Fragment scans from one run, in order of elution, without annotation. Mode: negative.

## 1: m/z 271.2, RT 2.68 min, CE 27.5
SMALL PEAKS (0-10%)	253.1,113.0,132.1,243.1,226.1,182.1
MID-SIZE PEAKS (10-30%)	227.1,197.0,209.1
BIG PEAKS (30-100%)	130.9,196.0

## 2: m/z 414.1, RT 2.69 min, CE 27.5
SMALL PEAKS (0-10%)	396.1,341.1,356.1
MID-SIZE PEAKS (10-30%)	338.1,397.0
BIG PEAKS (30-100%)	355.1

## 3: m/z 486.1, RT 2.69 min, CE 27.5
SMALL PEAKS (0-10%)	251.1,338.0,261.0,400.1,467.2,444.1,248.9,277.1,427.8
MID-SIZE PEAKS (10-30%)	295.1,442.1,468.2,355.0
BIG PEAKS (30-100%)	383.1,427.0,192.0

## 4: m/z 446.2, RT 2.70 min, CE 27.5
SMALL PEAKS (0-10%)	334.1
MID-SIZE PEAKS (10-30%)	367.2,364.2
BIG PEAKS (30-100%)	366.1

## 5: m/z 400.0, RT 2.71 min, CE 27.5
SMALL PEAKS (0-10%)	190.1
MID-SIZE PEAKS (10-30%)	207.0
BIG PEAKS (30-100%)	383.1,192.1

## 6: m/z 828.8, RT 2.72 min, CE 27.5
SMALL PEAKS (0-10%)	294.0
MID-SIZE PEAKS (10-30%)	355.1
BIG PEAKS (30-100%)	414.0,338.0

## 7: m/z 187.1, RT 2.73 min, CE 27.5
SMALL PEAKS (0-10%)	107.9
MID-SIZE PEAKS (10-30%)	79.9,80.9
BIG PEAKS (30-100%)	187.0,107.0

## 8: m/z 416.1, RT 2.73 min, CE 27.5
SMALL PEAKS (0-10%)	397.1,338.2,340.1,398.0
MID-SIZE PEAKS (10-30%)	355.1,357.1
BIG PEAKS (30-100%)	356.1,339.1

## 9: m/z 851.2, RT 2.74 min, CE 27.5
SMALL PEAKS (0-10%)	775.1,414.1,733.2,418.9,338.0,437.1
MID-SIZE PEAKS (10-30%)	834.1,316.2,377.1
BIG PEAKS (30-100%)	436.0,792.2,360.0

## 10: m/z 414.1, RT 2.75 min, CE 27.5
SMALL PEAKS (0-10%)	396.2,397.1,282.1
BIG PEAKS (30-100%)	355.0,338.1

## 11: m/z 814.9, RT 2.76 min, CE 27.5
SMALL PEAKS (0-10%)	798.0,436.0,294.2,805.2,771.2,796.8,594.2,295.5,339.2
MID-SIZE PEAKS (10-30%)	355.2,383.0
BIG PEAKS (30-100%)	414.0,400.1,338.1

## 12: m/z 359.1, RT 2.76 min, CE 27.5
SMALL PEAKS (0-10%)	190.1,150.9
MID-SIZE PEAKS (10-30%)	316.1
BIG PEAKS (30-100%)	342.1,207.0

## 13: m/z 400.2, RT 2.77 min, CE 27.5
MID-SIZE PEAKS (10-30%)	190.1
BIG PEAKS (30-100%)	192.0,383.1,207.0

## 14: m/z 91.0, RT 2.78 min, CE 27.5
SMALL PEAKS (0-10%)	70.9,58.9,88.9
BIG PEAKS (30-100%)	91.0

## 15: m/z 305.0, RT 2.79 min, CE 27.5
SMALL PEAKS (0-10%)	218.0,165.0
MID-SIZE PEAKS (10-30%)	179.9,262.1
BIG PEAKS (30-100%)	261.0

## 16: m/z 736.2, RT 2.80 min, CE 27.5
SMALL PEAKS (0-10%)	424.3,646.2
BIG PEAKS (30-100%)	514.3

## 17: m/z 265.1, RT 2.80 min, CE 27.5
SMALL PEAKS (0-10%)	224.1,178.0,173.0,179.0,152.0,238.1,189.0,161.0
MID-SIZE PEAKS (10-30%)	194.0,250.0,160.1,191.0,206.0,172.0,231.1
BIG PEAKS (30-100%)	193.0,222.9,237.0

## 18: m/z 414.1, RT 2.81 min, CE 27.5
SMALL PEAKS (0-10%)	396.1,337.4,397.1,369.2
BIG PEAKS (30-100%)	355.1,338.1

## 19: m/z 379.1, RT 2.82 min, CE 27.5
SMALL PEAKS (0-10%)	335.1,334.1,218.0,361.0
BIG PEAKS (30-100%)	217.0

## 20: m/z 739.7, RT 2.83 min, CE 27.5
SMALL PEAKS (0-10%)	646.0,665.6,666.5,711.3,636.9,359.2
MID-SIZE PEAKS (10-30%)	709.1,722.0,699.1,717.1,710.3
BIG PEAKS (30-100%)	729.8,721.1,708.1,730.5

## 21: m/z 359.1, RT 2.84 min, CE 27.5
SMALL PEAKS (0-10%)	316.1,314.2
MID-SIZE PEAKS (10-30%)	189.9,150.9
BIG PEAKS (30-100%)	207.0,342.0

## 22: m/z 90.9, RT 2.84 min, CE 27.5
SMALL PEAKS (0-10%)	71.0,58.9,88.8
BIG PEAKS (30-100%)	90.9

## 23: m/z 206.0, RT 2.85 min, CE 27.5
BIG PEAKS (30-100%)	161.9

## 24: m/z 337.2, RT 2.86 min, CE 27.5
SMALL PEAKS (0-10%)	293.4,319.1
MID-SIZE PEAKS (10-30%)	258.2,96.8,256.3,294.1
BIG PEAKS (30-100%)	257.2

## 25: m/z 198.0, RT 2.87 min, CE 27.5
BIG PEAKS (30-100%)	181.1

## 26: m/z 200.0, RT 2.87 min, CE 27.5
MID-SIZE PEAKS (10-30%)	181.9
BIG PEAKS (30-100%)	183.0

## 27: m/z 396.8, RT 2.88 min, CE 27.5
BIG PEAKS (30-100%)	198.1

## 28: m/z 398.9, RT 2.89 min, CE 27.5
MID-SIZE PEAKS (10-30%)	200.0
BIG PEAKS (30-100%)	198.1,199.0

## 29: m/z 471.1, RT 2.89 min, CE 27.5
SMALL PEAKS (0-10%)	398.2,436.3,410.2,392.2
BIG PEAKS (30-100%)	454.1,453.3

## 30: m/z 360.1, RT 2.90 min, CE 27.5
SMALL PEAKS (0-10%)	300.0,342.0
MID-SIZE PEAKS (10-30%)	198.1
BIG PEAKS (30-100%)	270.0,312.0

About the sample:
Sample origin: Rattus norvegicus
MS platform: Thermo Q Exactive Orbitrap
This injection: method: negative mode, reversed phase C18-PFP; material: brain tissue; chromatography: Reversed phase; ACE Excel 2 C18-PFP (100 x 2.1mm, 2um)
Dataset: Cocaine administration and withdrawal
Accession: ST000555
